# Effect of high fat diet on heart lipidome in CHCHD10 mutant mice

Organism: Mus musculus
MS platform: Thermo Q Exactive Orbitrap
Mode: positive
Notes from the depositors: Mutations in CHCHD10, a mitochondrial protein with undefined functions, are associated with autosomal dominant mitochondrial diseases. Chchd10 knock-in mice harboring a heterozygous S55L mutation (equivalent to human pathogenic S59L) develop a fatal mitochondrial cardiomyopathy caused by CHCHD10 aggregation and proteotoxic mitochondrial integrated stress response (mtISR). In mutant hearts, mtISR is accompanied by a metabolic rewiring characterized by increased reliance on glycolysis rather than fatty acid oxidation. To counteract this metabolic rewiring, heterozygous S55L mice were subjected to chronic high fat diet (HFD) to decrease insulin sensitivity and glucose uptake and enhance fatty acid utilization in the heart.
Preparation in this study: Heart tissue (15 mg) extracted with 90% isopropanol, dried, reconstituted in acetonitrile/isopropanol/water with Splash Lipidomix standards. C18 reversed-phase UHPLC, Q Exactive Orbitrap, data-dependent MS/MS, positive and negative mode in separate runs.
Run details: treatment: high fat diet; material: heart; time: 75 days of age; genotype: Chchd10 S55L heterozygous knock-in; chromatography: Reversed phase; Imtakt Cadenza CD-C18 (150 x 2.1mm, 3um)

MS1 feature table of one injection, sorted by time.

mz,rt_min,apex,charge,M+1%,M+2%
328.9153,0.26,4.3e5,1,12,-
630.0710,1.79,4.5e5,-,-,-
608.0889,1.81,8.0e5,1,34,35
1054.3427,1.81,2.5e5,-,-,-
588.1101,1.83,2.7e6,1,19,5
487.1162,1.83,1.6e6,1,18,84
786.1641,1.83,1.3e6,1,33,11
276.1915,1.83,8.7e5,-,-,-
689.2105,1.83,6.4e5,1,19,-
892.2899,1.83,3.8e5,-,-,-
305.0469,1.85,3.0e6,1,8,-
349.0541,1.85,2.5e6,1,8,-
399.1442,1.85,2.0e6,1,15,-
301.1520,1.85,1.5e6,1,12,-
369.2494,1.85,1.3e6,1,21,-
343.2338,1.85,9.4e5,1,15,-
807.4355,1.85,4.5e5,1,57,-
584.2054,1.85,4.3e5,-,-,-
484.2763,1.85,4.1e5,1,31,-
338.0302,1.85,3.6e5,-,-,-
364.0648,1.85,3.5e5,-,-,-
380.1120,1.85,3.3e5,-,-,-
684.2554,1.85,3.3e5,-,-,-
538.1290,1.85,2.9e5,1,24,-
326.1010,1.85,2.7e5,-,-,-
388.2299,1.85,2.5e5,-,-,-
308.0906,1.87,1.0e6,-,-,-
327.0288,1.87,3.9e5,-,-,-
283.1319,1.87,3.5e5,-,-,-
284.1368,1.89,1.2e6,1,15,-
371.0359,1.89,9.0e5,1,12,-
268.1629,1.89,8.7e5,-,-,-
369.2130,1.89,7.0e5,-,-,-
282.1193,1.89,4.0e5,-,-,-
409.2710,1.89,3.7e5,-,-,-
343.0027,1.89,3.0e5,-,-,-
300.0839,1.89,2.6e5,-,-,-
280.0918,1.91,3.9e6,1,11,-
265.1114,1.91,1.5e6,1,14,-
262.1282,1.91,1.0e6,-,-,-
